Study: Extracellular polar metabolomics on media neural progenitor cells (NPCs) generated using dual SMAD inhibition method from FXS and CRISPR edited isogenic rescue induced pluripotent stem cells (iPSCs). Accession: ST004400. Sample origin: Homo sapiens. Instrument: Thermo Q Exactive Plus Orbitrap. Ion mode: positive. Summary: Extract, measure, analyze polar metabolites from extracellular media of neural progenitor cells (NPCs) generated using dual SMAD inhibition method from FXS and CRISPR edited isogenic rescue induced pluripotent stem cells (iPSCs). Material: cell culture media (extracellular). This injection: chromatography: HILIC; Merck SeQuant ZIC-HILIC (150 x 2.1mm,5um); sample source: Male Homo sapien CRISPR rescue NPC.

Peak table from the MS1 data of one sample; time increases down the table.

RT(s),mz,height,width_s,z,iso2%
364,213.159,7.1e4,14,-,-
366,283.069,3.5e5,27,-,-
366,87.056,9.1e4,21,-,-
366,170.096,7.7e4,19,-,-
367,266.074,1.6e5,10,-,-
367,318.079,1.1e5,19,-,-
367,150.103,1.1e5,41,-,-
367,344.227,8.6e4,44,-,-
367,207.017,6.0e4,21,-,-
368,112.087,5.6e5,91,-,-
368,141.066,2.1e5,49,-,-
368,165.113,2.0e5,94,-,-
368,277.114,1.2e5,29,-,-
368,168.149,9.2e4,43,-,-
368,144.138,8.9e4,44,-,-
368,541.261,7.9e4,21,-,-
368,160.133,6.3e4,14,-,-
368,114.078,6.0e4,13,-,-
370,129.139,2.9e5,19,-,-
370,133.097,2.2e5,97,-,-
370,137.071,2.1e5,93,-,-
370,173.128,2.1e5,36,-,-
370,255.101,2.0e5,39,-,-
370,148.116,1.9e5,61,-,-
370,159.149,1.6e5,44,-,-
370,133.076,1.3e5,44,-,-
370,222.112,1.3e5,14,-,-
370,202.108,8.6e4,44,-,-
370,171.076,7.6e4,21,-,-
370,133.134,7.2e4,11,-,-
370,453.209,6.7e4,16,-,-
370,171.084,6.5e4,11,-,-
370,189.113,6.1e4,16,-,-
370,147.092,5.9e4,10,-,-
371,109.076,5.5e5,93,-,-
371,150.077,2.3e5,47,-,-
371,232.040,1.9e5,46,-,-
371,183.092,1.2e5,26,-,-
371,193.118,1.1e5,10,-,-
371,166.064,8.0e4,27,-,-
371,166.046,7.4e4,11,-,-
371,117.139,6.4e4,17,-,-
371,147.055,6.3e4,17,-,-
371,215.094,5.9e4,9,-,-
373,116.107,1.6e5,63,-,-
373,261.030,1.6e5,33,-,-
373,175.108,7.6e4,26,-,-
373,96.064,6.6e4,24,-,-
374,282.119,4.6e5,17,-,-
374,153.102,3.1e5,50,-,-
374,155.118,2.5e5,56,-,-
374,96.045,2.2e5,50,-,-
374,236.149,1.6e5,16,-,-
374,128.954,1.1e5,14,-,-
374,283.175,1.0e5,50,-,-
374,281.116,8.9e4,17,-,-
374,148.087,8.8e4,21,-,-
374,200.139,8.6e4,23,-,-
374,128.143,8.6e4,27,-,-
374,112.076,8.2e4,40,-,-
374,178.072,7.4e4,23,-,-
374,142.123,5.6e4,14,-,-
374,232.118,4.9e4,10,-,-
376,166.107,4.9e5,14,-,-
376,232.154,2.1e5,16,-,-
376,339.373,2.1e5,69,-,-
376,126.074,1.9e5,70,-,-
376,123.092,1.8e5,60,-,-
376,143.118,1.6e5,40,-,-
376,99.056,1.3e5,99,-,-
376,142.050,1.3e5,37,-,-
376,199.086,1.1e5,36,-,-
376,108.068,1.0e5,40,-,-
376,89.071,7.3e4,31,-,-
376,236.139,7.2e4,20,-,-
376,261.144,6.3e4,19,-,-
377,113.071,3.1e5,128,-,-
377,146.154,1.4e5,21,-,-
377,159.076,1.2e5,67,-,-
377,163.144,6.0e4,13,-,-
378,189.123,4.0e5,46,-,-
378,252.191,9.8e4,11,-,-
378,71.061,8.4e4,19,-,-
378,203.139,7.2e4,11,-,-
378,155.137,7.1e4,14,-,-
378,321.130,6.1e4,29,-,-
380,174.038,2.6e5,14,-,-
380,277.199,1.4e5,41,-,-
380,178.107,1.4e5,16,-,-
380,82.066,8.4e4,17,-,-
380,119.086,7.6e4,24,-,-
381,118.082,3.1e5,7,-,-
381,195.122,2.0e5,81,-,-
381,127.050,1.7e5,17,-,-
381,160.097,1.2e5,40,-,-
381,221.074,8.3e4,7,-,-
381,270.109,7.4e4,20,-,-
383,190.144,2.9e5,19,-,-
383,194.092,1.5e5,91,-,-
383,175.086,9.5e4,56,-,-
